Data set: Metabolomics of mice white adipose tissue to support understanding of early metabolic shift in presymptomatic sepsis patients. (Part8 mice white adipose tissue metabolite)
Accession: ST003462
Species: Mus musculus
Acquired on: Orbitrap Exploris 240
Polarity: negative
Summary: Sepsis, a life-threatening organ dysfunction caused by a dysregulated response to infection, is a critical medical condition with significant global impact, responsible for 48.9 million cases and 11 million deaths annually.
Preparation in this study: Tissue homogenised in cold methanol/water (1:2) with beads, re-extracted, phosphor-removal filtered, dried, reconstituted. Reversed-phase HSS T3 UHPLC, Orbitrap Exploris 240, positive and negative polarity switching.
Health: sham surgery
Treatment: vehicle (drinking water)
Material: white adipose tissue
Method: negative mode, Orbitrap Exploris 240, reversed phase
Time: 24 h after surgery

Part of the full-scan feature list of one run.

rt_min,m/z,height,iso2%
7.29,276.994,3.9e4,-
7.29,287.044,3.8e4,-
7.29,355.010,3.8e4,-
7.30,598.307,8.9e4,-
7.30,547.310,5.0e4,-
7.30,155.071,4.8e4,-
7.30,484.314,4.7e4,-
7.32,348.051,1.3e5,-
7.32,338.023,9.1e4,-
7.32,255.070,7.6e4,-
7.32,102.934,5.3e4,-
7.32,362.031,4.0e4,-
7.33,271.166,7.4e4,-
7.34,717.394,1.2e5,-
7.34,145.087,9.1e4,-
7.35,303.145,6.5e4,-
7.35,318.041,4.5e4,-
7.37,214.145,2.2e5,-
7.37,300.026,5.3e4,-
7.39,255.062,1.1e5,-
7.39,357.196,1.1e5,-
7.39,371.255,6.2e4,-
7.39,102.934,5.0e4,-
7.39,199.098,3.9e4,-
7.40,236.096,2.7e5,-
7.40,385.961,2.5e5,-
7.40,225.025,3.8e4,-
7.41,287.198,1.7e5,-
7.41,241.039,1.2e5,-
7.41,625.430,9.0e4,-
7.41,375.933,8.5e4,-
7.41,739.423,7.3e4,-
7.41,224.028,6.3e4,-
7.41,671.436,6.0e4,-
7.41,661.407,5.8e4,-
7.41,271.119,3.8e4,-
7.41,245.139,3.7e4,-
7.42,185.082,1.1e5,-
7.43,210.077,5.8e4,-
7.43,273.134,3.9e4,-
7.44,265.108,7.3e4,-
7.45,415.954,6.7e4,-
7.45,313.112,4.8e4,-
7.45,431.030,4.2e4,-
7.45,257.140,3.5e4,-
7.46,299.026,2.1e5,-
7.46,239.990,4.8e4,-
7.46,403.197,4.0e4,-
7.48,152.035,5.0e4,-
7.49,159.103,7.7e4,-
7.50,165.979,1.8e5,-
7.54,185.118,1.1e5,-
7.54,269.085,6.2e4,-
7.54,102.934,5.0e4,-
7.55,228.160,2.6e5,-
7.55,188.951,1.5e5,-
7.55,144.962,1.1e5,-
7.55,190.949,1.0e5,-
7.55,294.065,8.3e4,-
7.58,417.213,7.8e4,-
7.59,152.035,1.0e5,-
7.59,287.150,6.5e4,-
7.59,265.108,3.6e4,-
7.60,134.987,1.8e5,-
7.60,536.084,4.7e4,-
7.61,159.103,4.9e4,-
7.62,102.934,6.6e4,-
7.64,221.082,8.0e4,-
7.65,399.977,4.1e4,-
7.66,227.129,6.4e4,-
7.67,299.198,2.5e5,-
7.67,431.229,1.6e5,-
7.67,413.191,5.8e4,-
7.67,241.145,4.0e4,-
7.69,373.045,4.9e4,-
7.70,329.085,1.1e5,-
7.70,426.829,4.1e4,-
7.71,442.167,4.5e4,-
7.71,489.825,4.5e4,-
7.71,415.234,3.8e4,-
7.72,173.118,8.0e4,-
7.72,283.101,6.7e4,-
7.73,387.099,2.1e5,-
7.73,199.134,1.5e5,-
7.73,249.113,1.0e5,-
7.73,298.047,9.6e4,-
7.73,433.104,7.6e4,-
7.73,489.973,6.6e4,-
7.74,281.027,1.7e5,-
7.74,405.943,1.3e5,-
7.74,429.050,6.9e4,-
7.74,411.980,6.3e4,-
7.74,440.041,4.9e4,-
7.74,430.013,4.0e4,-
7.75,211.134,4.3e4,-
7.76,416.207,1.3e5,-
7.76,102.934,7.9e4,-
7.76,219.951,6.3e4,-
7.77,99.926,8.9e4,-
7.77,183.856,5.1e4,-
7.77,174.926,4.6e4,-
7.77,793.691,3.6e4,-
7.78,253.144,9.7e4,-
7.80,459.980,2.1e5,-
7.80,476.776,2.0e5,-
7.80,449.952,6.8e4,-
7.80,622.761,6.3e4,-
7.80,616.768,3.8e4,-
7.80,186.934,3.7e4,-
7.81,193.087,9.3e4,-
7.82,688.752,7.2e4,-
7.82,325.907,3.9e4,-
7.83,451.970,2.5e5,-
7.83,363.924,1.6e5,-
7.83,355.029,1.3e5,-
7.83,427.989,1.3e5,-
7.83,371.958,1.3e5,-
7.83,400.972,1.2e5,-
7.83,370.003,1.1e5,-
7.83,542.822,1.0e5,-
7.83,365.922,9.7e4,-
7.83,470.838,8.5e4,-
7.83,474.781,5.6e4,-
7.83,417.961,4.9e4,-
7.84,327.906,4.4e4,-
7.84,318.872,4.4e4,-
7.84,756.740,4.2e4,-
7.84,309.857,3.9e4,-
7.85,367.906,7.4e4,-
7.85,200.859,6.4e4,-
7.85,158.939,4.4e4,-
7.85,342.854,4.3e4,-
7.85,452.923,4.3e4,-
7.85,131.944,3.9e4,-
7.85,284.878,3.8e4,-
7.85,83.931,3.6e4,-
7.86,229.145,1.2e5,-
7.86,462.889,6.7e4,-
7.86,102.933,5.5e4,-
7.86,384.935,5.2e4,-
7.87,556.720,4.5e4,-
7.87,657.749,4.5e4,-
7.88,223.902,7.9e4,-
7.88,598.854,4.6e4,-
7.88,178.904,4.0e4,-
7.88,505.801,3.6e4,-
7.89,271.929,7.2e4,-
7.90,540.822,2.5e5,-
7.90,420.251,1.1e5,-
7.90,315.181,8.2e4,-
7.90,601.762,7.2e4,-
7.90,292.869,5.9e4,-
7.90,203.074,3.6e4,-
7.92,686.752,1.1e5,-
7.92,437.240,9.6e4,-
7.92,219.951,8.2e4,-
7.92,175.962,4.5e4,-
7.93,194.924,7.3e4,-
7.93,341.179,4.7e4,-
7.93,214.926,4.1e4,-
7.94,129.976,1.0e5,-
7.94,406.847,6.6e4,-
7.95,340.854,1.2e5,-
7.95,530.867,6.4e4,-
7.95,552.777,4.7e4,-
7.96,484.790,9.2e4,-
7.96,534.781,5.7e4,-
7.96,343.893,3.6e4,-
7.97,428.070,2.5e5,-
7.97,438.098,1.9e5,-
7.97,223.134,1.2e5,-
7.97,418.041,1.1e5,-
7.97,239.067,9.1e4,-
7.97,430.067,7.6e4,-
7.97,393.894,5.3e4,-
7.97,407.169,4.7e4,-
7.97,180.919,3.5e4,-
7.98,223.901,9.8e4,-
7.98,102.934,8.0e4,-
7.98,148.919,6.1e4,-
7.99,462.805,1.0e5,-
7.99,209.923,6.8e4,-
7.99,349.903,5.5e4,-
7.99,477.778,3.9e4,-
7.99,793.690,3.5e4,-
8.00,435.206,9.5e4,-
8.00,412.192,6.1e4,-
8.00,556.817,4.1e4,-
8.00,266.896,3.7e4,-
8.01,656.715,6.9e4,-
8.01,556.765,6.0e4,-
8.01,241.914,5.6e4,-
8.01,297.925,5.0e4,-
8.01,147.947,4.2e4,-
8.03,473.996,1.4e5,-
8.03,195.139,8.6e4,-
8.03,471.837,7.0e4,-
8.03,463.967,4.8e4,-
8.03,256.921,4.1e4,-
8.03,390.872,4.1e4,-
8.04,159.916,1.8e5,-
8.04,396.891,8.9e4,-
8.04,102.934,6.8e4,-
8.04,330.899,3.8e4,-
8.05,429.988,2.2e5,-
8.05,419.959,2.0e5,-
8.05,194.082,8.3e4,-
8.05,384.861,6.8e4,-
8.05,530.792,5.2e4,-
8.05,458.862,4.4e4,-
8.05,160.893,4.0e4,-
8.05,186.934,3.6e4,-
8.05,576.862,3.6e4,-
8.06,243.160,1.8e5,-
8.06,310.857,6.4e4,-
8.06,162.934,3.6e4,-
8.08,199.887,5.5e4,-
8.09,474.835,1.5e5,-
8.09,524.849,9.8e4,-
8.09,601.324,8.0e4,-
8.09,487.994,5.8e4,-
8.09,191.932,5.1e4,-
8.10,624.707,4.8e4,-
8.11,334.010,1.7e5,-
8.11,344.038,1.6e5,-
8.11,346.054,1.4e5,-
8.11,362.049,1.3e5,-
8.11,227.165,1.3e5,-
8.11,394.085,8.1e4,-
8.11,336.007,7.4e4,-
8.11,190.933,6.8e4,-
8.11,251.938,4.0e4,-
8.12,336.026,9.0e4,-
8.12,219.951,7.3e4,-
8.12,338.022,4.7e4,-
8.12,541.824,4.6e4,-
8.13,411.306,2.4e5,-
8.13,457.311,1.2e5,-
8.13,316.875,8.2e4,-
8.13,556.228,6.7e4,-
8.13,538.826,4.9e4,-
8.13,616.768,4.4e4,-
8.14,93.909,5.6e4,-
8.17,604.792,4.1e4,-
8.18,183.856,6.3e4,-
8.18,83.931,4.5e4,-
8.19,327.831,6.2e4,-
8.19,210.867,5.6e4,-
8.19,690.750,4.6e4,-
8.19,256.921,4.1e4,-
8.19,346.863,3.5e4,-
8.20,149.887,2.2e5,-
8.20,183.848,1.8e5,-
8.20,158.979,1.2e5,-
8.20,316.948,1.0e5,-
8.20,676.797,7.7e4,-
8.20,151.884,7.2e4,-
8.20,216.883,6.4e4,-
8.20,295.137,6.1e4,-
8.20,514.894,4.5e4,-
8.20,136.984,3.9e4,-
8.20,498.785,3.8e4,-
8.22,602.792,1.0e5,-
8.22,102.933,7.2e4,-
8.22,488.829,6.5e4,-
8.22,324.881,5.2e4,-
8.22,242.083,4.9e4,-
8.22,437.222,4.9e4,-
8.22,617.768,4.2e4,-
8.23,189.932,1.1e5,-
8.23,462.878,1.0e5,-
8.23,294.954,5.3e4,-
8.23,294.880,4.5e4,-
8.23,266.896,4.4e4,-
8.23,147.939,4.2e4,-
8.23,608.736,3.9e4,-
8.24,618.764,2.4e5,-
8.24,388.874,1.5e5,-
8.24,153.900,1.4e5,-
8.24,195.874,1.1e5,-
8.24,226.966,8.1e4,-
8.24,754.740,6.8e4,-
8.24,353.849,6.3e4,-
8.24,747.692,5.4e4,-
8.24,539.825,4.1e4,-
8.24,398.887,3.9e4,-
8.24,348.839,3.8e4,-
8.24,517.779,3.8e4,-
8.25,248.887,1.4e5,-
8.25,275.906,7.9e4,-
8.25,670.780,7.7e4,-
8.25,508.874,5.0e4,-
8.25,355.849,4.7e4,-
8.27,456.861,1.4e5,-
8.27,520.268,1.3e5,-
8.27,476.831,5.8e4,-
8.27,302.874,3.6e4,-
8.28,119.908,2.0e5,-
8.28,142.914,2.0e5,-
8.28,456.006,1.9e5,-
8.28,525.989,1.8e5,-
8.28,228.846,1.5e5,-
8.28,159.897,1.4e5,-
8.28,240.872,1.3e5,-
8.28,130.936,1.2e5,-
8.28,163.897,1.2e5,-
8.28,437.944,1.1e5,-
8.28,123.878,9.7e4,-
8.28,213.873,9.1e4,-
8.28,212.911,8.4e4,-
8.28,146.935,6.0e4,-
8.28,205.883,5.8e4,-
8.28,171.879,5.6e4,-
8.28,197.902,5.4e4,-
8.28,178.911,5.3e4,-
8.28,358.841,5.0e4,-
8.28,406.862,3.6e4,-
8.28,602.765,3.6e4,-
8.29,158.908,1.9e5,-
8.29,620.764,1.1e5,-
8.30,220.896,1.0e5,-
8.30,102.934,7.6e4,-
8.30,162.893,6.0e4,-
8.30,270.971,3.9e4,-
8.31,534.805,1.8e5,-
8.31,533.774,8.3e4,-
8.31,375.843,5.8e4,-
8.31,172.894,4.4e4,-
8.32,223.901,1.0e5,-
8.32,233.861,8.5e4,-
8.32,738.767,4.5e4,-
8.32,119.033,3.6e4,-
8.33,91.912,1.5e5,-
8.33,219.950,8.7e4,-
8.33,219.845,5.7e4,-
8.33,446.161,4.8e4,-
8.33,486.786,4.5e4,-
8.34,161.850,1.0e5,-
8.34,328.904,1.0e5,-
8.34,134.895,8.5e4,-
8.34,226.900,7.7e4,-
8.34,241.914,5.6e4,-
8.34,505.801,4.1e4,-
8.35,205.014,7.5e4,-
8.35,238.858,5.1e4,-
8.36,193.877,2.4e5,-
8.36,185.845,1.4e5,-
8.36,586.818,5.9e4,-
8.36,250.884,4.9e4,-
8.36,206.855,4.8e4,-
8.38,173.909,7.0e4,-
8.38,102.934,6.5e4,-
8.38,260.917,4.5e4,-
8.38,141.868,3.8e4,-
8.38,159.887,3.8e4,-
8.39,253.919,1.8e5,-
8.39,197.890,1.6e5,-
8.39,411.881,6.5e4,-
8.39,308.864,4.7e4,-
8.39,141.913,4.4e4,-
8.39,88.933,4.1e4,-
8.40,589.762,7.2e4,-
8.40,526.851,5.0e4,-
8.40,465.787,5.0e4,-
8.40,544.818,4.2e4,-
8.40,188.888,4.1e4,-
8.41,404.846,1.8e5,-
8.41,189.858,7.3e4,-
8.41,439.888,6.0e4,-
8.41,617.767,4.2e4,-
8.41,204.897,3.9e4,-
8.41,305.910,3.5e4,-
8.42,102.933,6.5e4,-
8.42,511.793,6.5e4,-
8.42,437.222,3.7e4,-
8.43,328.213,1.6e5,-
8.43,226.892,1.5e5,-
8.43,484.834,5.2e4,-
8.43,175.961,4.8e4,-
8.43,155.897,4.8e4,-
8.43,127.942,3.8e4,-
8.44,169.925,2.2e5,-
8.44,420.841,1.3e5,-
8.44,122.894,8.9e4,-
8.44,219.951,8.1e4,-
8.44,121.905,5.6e4,-
8.44,198.932,5.5e4,-
8.44,289.895,4.9e4,-
8.44,174.926,4.7e4,-
8.44,184.856,4.4e4,-
8.44,338.873,3.8e4,-
8.44,284.878,3.8e4,-
8.44,182.902,3.8e4,-
8.45,238.937,1.1e5,-
8.45,793.691,5.5e4,-
8.45,724.703,5.4e4,-
8.45,538.802,4.1e4,-
8.45,766.695,4.0e4,-
8.46,328.827,1.3e5,-
8.46,143.932,4.2e4,-
